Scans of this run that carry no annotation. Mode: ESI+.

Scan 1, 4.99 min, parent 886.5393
80.0548 13; 87.0430 12; 89.0602 33; 102.0673 11; 117.0924 17; 124.0826 8; 131.0730 20; 133.0870 100; 146.0942 24; 155.0999 29; 159.1018 9; 166.0903 16; 168.1077 16; 175.0977 17; 177.1124 57; 178.1174 8; 188.1034 12; 190.1208 9; 199.1262 34; 212.1324 10; 221.1385 45; 232.1302 19; 243.1542 13; 254.1437 10; 256.1587 8; 265.1634 22; 287.1871 10; 296.1867 8; 309.1986 17; 327.2003 8; 353.2194 12; 441.2735 13; 459.2814 7; 485.2886 8; 527.3084 9; 661.3979 9

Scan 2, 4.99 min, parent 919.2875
87.0443 27; 89.0602 49; 102.0682 13; 117.0913 21; 124.0811 15; 133.0864 100; 146.0929 17; 155.0958 10; 161.1170 11; 166.0888 15; 168.1066 24; 175.0927 14; 177.1124 81; 178.1143 9; 188.1067 11; 190.1230 8; 199.1286 18; 201.1101 7; 210.1195 15; 212.1362 15; 221.1383 59; 222.1405 8; 223.1246 7; 232.1284 19; 243.1508 33; 250.8218 9; 254.1427 10; 265.1641 26; 276.1585 8; 279.8186 7; 293.8246 7; 309.1851 12; 353.2119 13; 357.2834 7; 359.1969 7; 396.2324 7

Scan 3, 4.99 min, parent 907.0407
80.0577 8; 87.0446 9; 89.0606 44; 102.0672 12; 117.0905 17; 124.0813 31; 131.0721 12; 133.0859 100; 144.0780 16; 146.0952 16; 155.0987 22; 166.0912 23; 168.1077 15; 175.0923 15; 177.1131 67; 178.1158 8; 188.1046 13; 190.1218 13; 199.1261 22; 201.1169 8; 212.1322 17; 219.1252 11; 221.1398 53; 243.1516 24; 254.1428 13; 265.1640 20; 276.1557 9; 287.1769 14; 309.1866 11; 353.2206 11; 397.2422 10; 441.2780 8; 527.3142 7; 529.3237 9; 546.1152 7; 573.3450 7

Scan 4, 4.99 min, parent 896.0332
87.0459 21; 89.0604 21; 102.0716 6; 117.0910 19; 124.0805 22; 131.0714 10; 133.0865 88; 146.0939 26; 155.0994 25; 157.0866 8; 161.1167 11; 168.1071 18; 175.0941 9; 177.1129 100; 188.1026 15; 190.1200 21; 199.1227 12; 201.1117 10; 210.1180 11; 212.1368 17; 221.1397 31; 222.1454 7; 232.1267 8; 243.1525 35; 265.1656 35; 266.1628 10; 283.1796 7; 287.1749 6; 309.1898 9; 342.2001 8; 415.2613 7; 529.3105 8; 546.1225 8; 731.4169 6; 739.9736 6; 767.4801 10

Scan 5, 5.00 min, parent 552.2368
73.0284 13; 87.0447 15; 89.0600 82; 102.0671 14; 124.0804 17; 133.0862 100; 139.0518 14; 143.0677 15; 144.0767 55; 146.0943 14; 152.0608 14; 163.0282 20; 166.0894 36; 175.0899 18; 177.1135 51; 188.1034 38; 189.0438 19; 196.0863 29; 207.0536 17; 210.1155 19; 218.1021 11; 221.1379 17; 232.1298 16; 233.0707 31; 251.0810 43; 254.1451 11; 262.1259 19; 277.0988 34; 321.1209 11; 375.2028 13; 413.2374 18; 419.2252 16; 431.2484 12; 511.2003 12; 525.2872 14; 529.2121 13

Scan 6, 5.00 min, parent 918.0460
73.0644 8; 87.0441 8; 89.0603 32; 102.0664 11; 117.0923 23; 124.0802 19; 131.0711 13; 133.0868 84; 144.0796 8; 146.0943 13; 155.1004 53; 159.1032 7; 161.1183 11; 168.1066 33; 175.0993 20; 177.1124 100; 188.1039 8; 190.1228 9; 199.1262 49; 201.1153 8; 210.1169 10; 212.1328 13; 219.1228 11; 221.1405 36; 243.1502 27; 265.1656 38; 267.1784 7; 273.8353 8; 276.1547 10; 309.1928 20; 353.2177 12; 395.2280 8; 397.2432 10; 441.2668 10; 485.2968 9; 546.1193 10

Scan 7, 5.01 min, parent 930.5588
87.0435 15; 89.0587 47; 90.0626 7; 102.0684 7; 113.0587 14; 117.0911 18; 124.0789 22; 131.0675 6; 133.0843 100; 144.0755 17; 146.0918 18; 155.0987 15; 159.1011 7; 161.1185 7; 166.0856 7; 168.1064 30; 175.0932 19; 177.1106 78; 178.1111 8; 188.1015 14; 190.1192 14; 199.1227 39; 212.1319 6; 219.1173 16; 221.1365 55; 232.1262 9; 243.1482 21; 265.1612 27; 287.1772 10; 298.1678 7; 309.1896 16; 310.1870 6; 331.1723 7; 397.2401 15; 415.2484 6; 485.2872 8

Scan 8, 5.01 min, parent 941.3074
87.0440 9; 89.0597 29; 113.0580 13; 117.0906 27; 131.0676 8; 133.0846 100; 134.0892 14; 146.0920 15; 155.0965 21; 161.1152 9; 166.0888 16; 168.1052 18; 175.0934 17; 177.1115 87; 188.0986 11; 190.1190 24; 199.1248 20; 203.1253 10; 210.1142 14; 212.1303 14; 219.1213 12; 221.1355 43; 222.1437 10; 230.1511 8; 243.1512 12; 265.1614 26; 276.1539 12; 287.1734 9; 309.1880 14; 353.2180 18; 397.2437 11; 399.2516 9; 529.3109 15; 546.1107 18; 617.3654 9; 723.4357 11

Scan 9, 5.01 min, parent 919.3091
87.0450 8; 89.0562 20; 102.0686 7; 113.0586 8; 124.0782 25; 131.0691 16; 133.0856 58; 144.0748 9; 146.0922 26; 155.0951 18; 159.0979 5; 161.1187 6; 164.1037 9; 166.0893 8; 168.1078 17; 175.0993 6; 177.1097 100; 188.1055 14; 190.1166 15; 199.1237 32; 200.1266 11; 201.1118 10; 217.0753 6; 219.1203 12; 221.1359 21; 234.1452 13; 243.1501 14; 254.1383 9; 265.1597 17; 309.1874 11; 353.2076 8; 371.2238 5; 416.2443 7; 487.2917 7; 622.0359 6; 748.4559 6

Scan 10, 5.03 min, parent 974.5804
73.0636 9; 87.0464 12; 89.0559 33; 113.0579 8; 117.0870 8; 124.0765 14; 131.0697 9; 133.0836 100; 134.0893 8; 146.0913 21; 155.0954 17; 157.0842 7; 159.0946 11; 161.1166 20; 166.0855 7; 168.1024 17; 177.1087 62; 190.1192 16; 199.1221 13; 210.1119 16; 212.1291 12; 221.1322 29; 232.1228 13; 243.1468 15; 245.1330 8; 263.1515 7; 265.1581 23; 265.8278 7; 280.1624 8; 309.1873 9; 320.6741 9; 371.2102 7; 415.2451 7; 546.1001 7; 582.3464 8; 828.4988 8

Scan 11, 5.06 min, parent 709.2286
73.0633 11; 80.0551 10; 87.0443 14; 89.0590 47; 102.0667 18; 117.0901 17; 124.0804 42; 133.0857 100; 134.0888 15; 144.0766 39; 146.0939 16; 166.0879 59; 175.0955 14; 177.1103 60; 178.1121 9; 181.0871 10; 188.1016 49; 190.1151 10; 199.1223 11; 210.1155 24; 211.1179 9; 221.1193 14; 221.1375 29; 232.1256 48; 235.7893 10; 243.1145 11; 243.1501 16; 254.1378 13; 255.1400 10; 265.1617 14; 267.1501 9; 279.8192 11; 292.9052 13; 298.1663 10; 386.2022 9; 657.3610 15

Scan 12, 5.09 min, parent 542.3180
73.0301 10; 80.0566 7; 89.0607 16; 102.0676 23; 124.0813 33; 133.0861 32; 144.0737 13; 146.0932 18; 155.1040 4; 159.1172 6; 161.0779 6; 166.0908 7; 168.1096 4; 177.1113 28; 188.1011 6; 189.1061 4; 219.1128 7; 229.1565 4; 232.1281 6; 236.0916 5; 249.1191 5; 254.1371 5; 265.1470 8; 337.2527 14; 375.1939 6; 448.2450 5; 467.0890 6; 485.1064 4; 490.2964 20; 491.3077 8; 492.2930 4; 510.0921 28; 522.3311 5; 525.2956 6; 528.1058 100; 529.1103 9

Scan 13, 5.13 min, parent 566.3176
89.0591 38; 133.0871 31; 135.0609 100; 136.0627 23; 159.0709 14; 161.0624 22; 164.0695 10; 177.1132 35; 221.1424 12; 392.1436 12; 448.1401 10; 479.2394 11; 548.2946 34; 549.3084 15; 563.3466 16

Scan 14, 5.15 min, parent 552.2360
81.0694 5; 90.0641 7; 95.0899 7; 133.0884 4; 146.0924 4; 149.1329 5; 163.1508 5; 166.0530 6; 175.1479 4; 201.1603 5; 215.1800 5; 236.9723 4; 331.1563 4; 350.8962 4; 395.2288 66; 396.2224 16; 396.2810 4; 413.2399 70; 414.2386 22; 431.2462 19; 432.2453 9; 449.2578 13; 464.1400 5; 473.2767 4; 493.1931 100; 494.1984 37; 495.1953 6; 511.2049 70; 512.2072 20; 513.2167 5; 529.2158 39; 530.2174 11; 533.2288 4

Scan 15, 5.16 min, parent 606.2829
89.0599 10; 102.0678 5; 107.0866 10; 124.0801 7; 133.0859 21; 144.0776 4; 145.1019 8; 147.1152 5; 154.0521 7; 161.1324 5; 173.1349 6; 177.1121 7; 207.1388 6; 209.1302 5; 215.1811 7; 245.1557 8; 309.2585 100; 310.2580 5; 337.2569 22; 338.2571 11; 355.2648 67; 356.2678 14; 357.2795 8; 373.2750 17; 413.2336 7; 490.2903 5; 492.3061 6; 493.1927 7; 508.3026 11; 509.3105 5; 511.2006 7; 512.1981 6; 526.3105 20; 527.3269 9; 529.2159 9; 561.1866 5

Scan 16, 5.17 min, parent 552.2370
107.0859 5; 119.0864 2; 147.1174 2; 149.1345 3; 161.1338 4; 215.1814 4; 305.1409 2; 319.1540 4; 357.2782 10; 358.2851 3; 395.2260 56; 396.2289 10; 399.1199 3; 411.2264 2; 413.2364 93; 414.2387 19; 415.2404 3; 431.2465 30; 432.2540 8; 449.2552 9; 450.2635 2; 475.1793 2; 493.1925 72; 494.1976 28; 495.1963 6; 511.2041 100; 512.2081 26; 513.2003 7; 529.2137 73; 530.2188 19; 531.2130 6; 533.1989 2; 547.2257 18; 548.2291 7; 549.1627 2; 549.2322 3

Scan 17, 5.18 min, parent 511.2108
79.0557 3; 81.0702 3; 93.0677 3; 107.0863 5; 119.0861 5; 135.1190 6; 136.9258 4; 147.1166 6; 154.9335 5; 159.1221 3; 215.1803 5; 251.0945 4; 255.2127 3; 256.9766 3; 269.1056 4; 283.1238 4; 301.1494 6; 305.1434 5; 319.1538 4; 337.1630 6; 347.0581 3; 357.2743 3; 395.2271 75; 396.2296 19; 411.2277 3; 413.2368 100; 414.2390 30; 415.2236 3; 417.1304 4; 431.2495 35; 432.2484 9; 449.2664 6; 493.1917 29; 494.2007 10; 495.1914 3; 511.2048 34

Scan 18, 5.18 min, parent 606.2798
133.0850 6; 144.0773 7; 145.1001 13; 149.1339 9; 159.1174 7; 164.9196 11; 201.1649 8; 203.1871 5; 215.1795 9; 227.1439 6; 245.1518 6; 255.1702 6; 259.1718 8; 309.2580 100; 310.2603 20; 311.2599 5; 319.2379 10; 320.2443 9; 337.2539 48; 338.2546 8; 355.2638 57; 356.2738 14; 357.2757 15; 373.2755 27; 374.2803 5; 492.3094 9; 493.1885 5; 508.3070 20; 509.3075 10; 511.2084 15; 512.2043 13; 526.3152 33; 527.3307 5; 529.2076 16; 551.1976 5; 567.3164 5

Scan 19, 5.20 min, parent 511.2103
81.0690 5; 95.0868 4; 101.0589 4; 107.0862 5; 121.1007 4; 123.1159 5; 135.1176 5; 136.9249 5; 147.1156 5; 148.1206 4; 149.1349 4; 161.1347 4; 175.1475 4; 215.1828 4; 243.2075 4; 281.1020 5; 287.1357 4; 305.1479 8; 319.1561 4; 349.0591 5; 357.2828 7; 395.2269 64; 396.2323 18; 397.2422 4; 411.2206 8; 413.2367 100; 414.2423 38; 415.2354 4; 431.2481 40; 432.2466 13; 449.2624 4; 450.2588 6; 493.1962 41; 494.1998 15; 495.1919 5; 511.2040 25

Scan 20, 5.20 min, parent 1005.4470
218.1144 2; 262.8927 5; 339.2671 2; 357.2808 6; 358.2841 3; 397.2712 7; 517.2229 4; 526.3114 3; 551.2049 3; 631.1531 100; 632.1575 25; 633.1537 10; 634.1491 6; 635.1567 3; 637.1738 5; 649.1663 3; 650.1539 2; 885.5054 2; 886.5059 3; 887.4927 4; 955.8857 3

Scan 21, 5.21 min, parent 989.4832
82.0382 4; 397.2769 14; 398.2769 19; 492.1304 5; 515.3185 4; 517.2202 100; 518.2324 20; 519.2236 9; 520.2394 4; 535.2325 20; 537.2486 4; 615.1764 4; 631.1475 4; 790.5559 4; 823.1035 4; 885.4783 5; 887.4948 16; 888.4895 5; 889.4764 8; 890.5090 3; 891.5053 7; 909.5158 23; 910.5124 17; 911.5113 8

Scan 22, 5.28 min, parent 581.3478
87.0475 5; 89.0647 9; 164.9299 5; 258.1481 5; 274.9061 5; 297.1229 100; 298.1276 23; 387.0518 5; 453.3032 8; 462.0412 5; 510.2196 8; 511.1343 5; 559.2521 5; 565.2403 6; 581.3431 43

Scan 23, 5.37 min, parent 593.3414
124.0759 8; 180.1021 100; 301.1527 7; 303.1701 70; 304.1745 13; 305.1889 8; 343.1701 11; 344.1714 7; 449.2472 4; 466.1870 5; 468.2780 7; 492.3261 6; 591.1719 6

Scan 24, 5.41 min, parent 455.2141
178.0783 6; 179.0862 15; 180.0836 3; 207.0926 82; 208.0954 11; 224.1271 5; 229.0742 8; 235.0985 25; 236.1022 4; 246.1010 3; 271.1342 13; 272.1400 4; 278.1658 3; 285.1373 10; 291.1503 8; 300.1478 100; 301.1507 11; 306.1719 17; 307.1751 5; 318.1587 3; 328.1541 48; 329.1573 5; 346.1528 9; 349.1245 3; 364.1338 6; 374.1285 3; 374.1594 4; 382.1446 4; 392.1404 4; 401.1949 8; 410.1501 3; 415.2003 8; 418.2248 3; 430.2106 36; 431.2135 5; 449.1759 3

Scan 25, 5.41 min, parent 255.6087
57.0719 17; 85.0647 18; 178.0755 11; 180.0800 14; 192.0825 12; 207.0467 14; 207.0904 15; 224.0402 19; 232.0437 12; 235.0267 10; 243.0742 9; 247.0541 100; 248.0569 13; 249.0661 10; 250.0590 19; 251.0492 13; 252.0339 34; 254.0516 23

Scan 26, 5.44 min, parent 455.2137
178.0787 7; 179.0861 14; 180.0825 4; 207.0926 81; 208.0960 10; 224.1270 6; 229.0750 9; 235.0987 23; 236.1014 3; 246.1009 2; 271.1337 13; 272.1408 4; 285.1374 11; 291.1504 8; 300.1481 100; 301.1503 11; 306.1725 17; 307.1755 3; 318.1576 2; 328.1542 45; 329.1569 5; 330.1589 3; 346.1529 9; 349.1236 3; 364.1344 6; 374.1311 3; 374.1569 3; 382.1445 5; 392.1399 5; 401.1971 9; 410.1525 3; 415.2006 7; 418.2237 2; 430.2105 34; 431.2129 5; 449.1743 2

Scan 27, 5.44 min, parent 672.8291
180.0815 3; 207.0923 34; 208.0951 6; 235.0984 91; 236.1014 14; 291.1504 100; 292.1529 24; 293.1559 4; 306.1730 85; 307.1759 17; 352.1784 32; 353.1815 9; 362.2241 34; 363.2271 10; 390.2276 4; 408.2289 31; 409.2320 6; 418.2248 51; 419.2266 13; 436.2360 28; 437.2408 10; 446.1721 5; 449.1770 4; 451.1962 3; 455.2096 20; 455.7102 10; 456.2100 5; 464.1872 14; 474.1840 16; 475.1861 5; 492.1934 48; 493.1949 13; 494.1940 3; 510.2023 11; 530.2339 5; 548.2454 10

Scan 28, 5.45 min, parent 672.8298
207.0932 32; 208.0957 6; 235.0990 100; 236.1013 18; 278.1697 5; 291.1503 84; 292.1520 19; 293.1636 6; 306.1725 73; 307.1755 14; 346.1281 3; 352.1757 27; 353.1797 11; 362.2241 29; 363.2264 11; 382.1436 3; 408.2271 16; 409.2330 9; 418.2254 56; 419.2272 16; 436.2343 38; 437.2402 7; 446.1878 4; 449.1771 7; 451.1973 3; 455.2090 17; 455.7099 9; 458.2201 9; 464.1896 13; 465.1858 3; 474.1790 13; 475.1772 5; 492.1930 54; 493.1952 13; 510.2053 9; 549.2406 3

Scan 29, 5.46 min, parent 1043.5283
207.0924 4; 235.1004 22; 236.1008 5; 291.1489 26; 292.1544 6; 306.1723 28; 307.1751 9; 352.1783 14; 353.1799 8; 362.2228 18; 363.2282 3; 408.2299 38; 409.2321 9; 410.2373 3; 418.2246 38; 419.2321 12; 420.2380 2; 436.2339 100; 437.2361 26; 438.2402 4; 458.2175 5; 492.3121 7; 493.3130 3; 510.3241 6; 528.3303 3

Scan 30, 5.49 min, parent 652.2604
142.9385 11; 177.1116 2; 532.3058 100; 533.3063 32; 534.3068 6; 536.2728 4; 554.2863 23; 555.2919 6; 572.2958 27; 573.3009 11; 574.2971 2; 650.2286 2; 652.2548 8

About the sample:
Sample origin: Homo sapiens
Acquired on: maXis
Preparation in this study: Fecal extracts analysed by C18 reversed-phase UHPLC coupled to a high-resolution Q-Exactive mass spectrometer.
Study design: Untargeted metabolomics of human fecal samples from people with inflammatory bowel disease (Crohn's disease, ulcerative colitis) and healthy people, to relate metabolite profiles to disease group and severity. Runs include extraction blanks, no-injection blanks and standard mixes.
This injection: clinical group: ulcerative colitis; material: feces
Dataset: IBD Severity Part 2 Human Samples
Accession: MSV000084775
